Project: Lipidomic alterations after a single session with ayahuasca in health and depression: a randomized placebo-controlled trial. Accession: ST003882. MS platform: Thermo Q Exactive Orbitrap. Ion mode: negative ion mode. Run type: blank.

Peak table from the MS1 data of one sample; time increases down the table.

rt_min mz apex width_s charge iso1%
10.44 593.318 3.8e5 25 - -
10.44 468.837 3.1e5 8 - -
10.44 567.378 2.8e5 16 - -
10.44 925.630 2.7e5 11 - -
10.44 243.124 2.6e5 23 - -
10.44 217.108 2.4e5 21 - -
10.44 333.156 2.0e5 8 - -
10.45 688.311 4.3e5 33 1 53
10.45 765.341 4.2e5 12 - -
10.45 156.944 4.0e5 37 - -
10.45 661.348 3.5e5 13 - -
10.45 597.217 3.4e5 8 - -
10.45 471.281 3.2e5 13 - -
10.45 639.265 2.7e5 7 - -
10.45 602.310 2.4e5 11 - -
10.45 389.291 2.2e5 6 - -
10.46 213.026 4.6e5 96 - -
10.46 255.949 4.6e5 36 - -
10.46 802.265 4.5e5 11 - -
10.46 803.262 4.4e5 17 1 76
10.46 336.952 4.2e5 31 - -
10.46 442.980 3.8e5 37 - -
10.46 275.026 3.8e5 49 - -
10.46 465.335 3.5e5 26 - -
10.46 661.526 3.4e5 31 - -
10.46 711.304 3.4e5 26 - -
10.46 300.912 3.0e5 19 - -
10.46 603.324 2.4e5 6 - -
10.46 183.103 2.3e5 9 - -
10.46 141.053 2.1e5 16 - -
10.46 413.221 1.9e5 8 - -
10.48 711.343 3.9e5 6 - -
10.48 338.914 3.8e5 27 - -
10.48 550.840 3.8e5 41 - -
10.48 598.351 3.7e5 14 - -
10.48 332.884 3.3e5 24 - -
10.48 695.631 3.2e5 4 - -
10.48 423.384 3.2e5 6 - -
10.48 407.282 2.7e5 22 - -
10.48 769.316 2.4e5 20 - -
10.48 168.020 2.2e5 9 - -
10.49 350.850 4.1e5 40 - -
10.49 733.566 4.0e5 22 - -
10.49 621.208 3.7e5 27 - -
10.49 290.884 3.7e5 37 - -
10.49 345.155 3.3e5 8 - -
10.49 254.906 3.0e5 5 - -
10.49 719.656 2.8e5 6 - -
10.50 535.386 4.4e5 29 - -
10.50 276.959 2.6e5 6 - -
10.51 686.569 4.7e5 12 - -
10.51 616.271 4.5e5 15 - -
10.51 369.301 4.0e5 11 - -
10.51 768.316 3.7e5 18 - -
10.51 697.328 3.4e5 11 - -
10.51 318.037 3.4e5 27 - -
10.51 431.228 3.1e5 18 - -
10.51 364.889 2.5e5 20 - -
10.51 368.362 2.3e5 4 - -
10.52 459.328 4.5e5 31 - -
10.52 284.030 4.3e5 53 - -
10.52 472.917 3.8e5 38 - -
10.52 209.934 3.1e5 32 - -
10.52 594.859 2.2e5 5 - -
10.53 478.934 4.8e5 46 - -
10.53 311.902 4.7e5 39 - -
10.53 408.870 4.7e5 37 - -
10.53 674.349 4.7e5 25 - -
10.53 294.888 3.8e5 42 - -
10.53 480.325 3.8e5 34 - -
10.53 544.231 2.6e5 8 - -
10.53 314.873 2.5e5 8 - -
10.53 469.312 2.4e5 23 - -
10.53 379.156 2.1e5 7 - -
10.55 196.994 3.4e5 49 - -
10.55 563.280 2.9e5 8 - -
10.56 561.452 4.4e5 15 - -
10.56 396.877 4.0e5 24 - -
10.56 621.474 4.0e5 13 - -
10.56 216.918 3.2e5 29 - -
10.56 301.011 3.2e5 31 - -
10.56 178.943 2.7e5 6 - -
10.56 285.207 2.5e5 3 - -
10.56 194.989 2.4e5 4 - -
10.56 435.861 2.3e5 7 - -
10.57 465.335 4.6e5 7 - -
10.57 209.004 4.2e5 46 - -
10.57 174.992 3.1e5 15 - -
10.57 268.902 2.6e5 8 - -
10.57 245.103 2.4e5 27 - -
10.58 707.656 4.4e5 7 - -
10.58 418.968 4.2e5 46 - -
10.58 412.950 4.1e5 46 - -
10.58 334.993 3.9e5 40 - -
10.58 693.339 3.7e5 15 - -
10.58 478.986 3.5e5 34 - -
10.58 592.921 3.3e5 16 - -
10.58 650.799 2.6e5 5 - -
10.58 522.239 2.4e5 7 - -
10.59 727.282 2.1e5 4 - -
10.60 551.363 4.5e5 25 - -
10.60 256.946 4.4e5 41 - -
10.60 314.916 3.8e5 31 - -
10.60 300.080 3.1e5 4 - -
10.60 334.938 2.8e5 8 - -
10.60 464.016 2.7e5 11 - -
10.60 416.942 2.3e5 11 - -
10.62 375.894 4.4e5 42 - -
10.62 428.915 3.9e5 45 - -
10.62 572.877 3.7e5 30 - -
10.62 496.890 3.4e5 42 - -
10.62 407.283 3.0e5 8 - -
10.62 437.026 2.8e5 3 - -
10.62 377.967 2.5e5 6 - -
10.62 101.061 2.2e5 5 - -
10.63 445.258 4.7e5 24 - -
10.63 556.857 3.4e5 37 - -
10.63 950.610 2.8e5 18 - -
10.63 397.931 2.7e5 12 - -
10.63 490.250 2.6e5 9 - -
10.64 838.327 4.1e5 20 - -
10.64 667.317 4.1e5 9 - -
10.64 257.140 3.6e5 13 - -
10.64 253.217 3.4e5 12 - -
10.64 126.987 3.3e5 4 - -
10.64 276.959 2.8e5 6 - -
10.64 483.002 2.6e5 28 - -
10.64 289.129 2.6e5 22 - -
10.64 304.964 2.4e5 5 - -
10.65 643.555 4.7e5 33 - -
10.65 608.454 4.3e5 6 - -
10.65 743.336 4.2e5 18 - -
10.65 684.598 3.6e5 32 - -
10.65 561.326 3.4e5 14 - -
10.65 216.004 3.4e5 25 - -
10.65 202.997 3.2e5 27 - -
10.65 512.856 3.2e5 26 - -
10.65 468.837 3.1e5 3 - -
10.65 347.171 2.7e5 17 - -
10.65 713.300 2.5e5 10 - -
10.65 283.192 2.4e5 6 - -
10.65 770.369 2.4e5 4 - -
10.66 670.574 4.2e5 22 - -
10.66 487.290 3.3e5 20 - -
10.66 612.367 3.0e5 18 - -
10.66 211.134 2.5e5 6 - -
10.67 750.304 3.4e5 24 - -
10.67 203.030 2.9e5 45 - -
10.67 187.098 2.7e5 15 - -
10.67 376.891 2.6e5 10 - -
10.69 630.342 3.5e5 15 - -
10.69 140.972 2.9e5 50 - -
10.69 761.703 2.6e5 13 - -
10.69 769.366 2.4e5 7 - -
10.69 660.346 2.1e5 8 - -
10.70 670.298 4.6e5 36 - -
10.71 217.088 3.1e5 31 - -
10.71 820.599 3.1e5 11 - -
10.71 703.661 3.0e5 6 - -
10.71 360.017 2.9e5 16 - -
10.71 141.062 2.7e5 58 - -
10.71 217.017 2.7e5 8 - -
10.72 302.999 4.7e5 58 - -
10.72 492.962 4.6e5 50 - -
10.72 301.078 2.4e5 10 - -
10.73 705.677 4.4e5 6 1 70
10.73 440.950 3.1e5 17 - -
10.73 125.043 3.0e5 16 - -
10.73 500.916 2.8e5 13 - -
10.73 141.025 2.5e5 8 - -
10.73 174.992 2.5e5 22 - -
10.74 297.008 3.5e5 75 - -
10.74 372.886 3.3e5 42 - -
10.74 206.995 2.4e5 10 - -
10.74 876.305 2.3e5 4 - -
10.74 437.276 2.1e5 8 - -
10.76 203.983 4.3e5 54 - -
10.76 416.942 3.4e5 17 - -
10.76 380.033 3.1e5 25 - -
10.76 874.305 3.0e5 5 - -
10.76 285.271 2.7e5 6 - -
10.76 396.393 2.6e5 5 - -
10.77 328.885 3.0e5 23 - -
10.77 239.129 2.6e5 6 - -
10.77 456.935 2.6e5 4 - -
10.77 535.386 2.5e5 4 - -
10.77 275.971 2.2e5 6 - -
10.78 516.935 4.7e5 48 - -
10.78 457.999 3.6e5 39 - -
10.78 334.939 3.2e5 13 - -
10.78 151.040 3.0e5 25 - -
10.78 749.703 3.0e5 7 - -
10.79 510.919 3.8e5 37 - -
10.79 873.303 3.6e5 17 - -
10.79 473.279 3.4e5 13 - -
10.79 373.011 3.1e5 35 - -
10.80 549.526 3.2e5 44 - -
10.80 572.877 3.1e5 11 - -
10.80 101.061 2.9e5 5 - -
10.80 411.348 2.2e5 11 - -
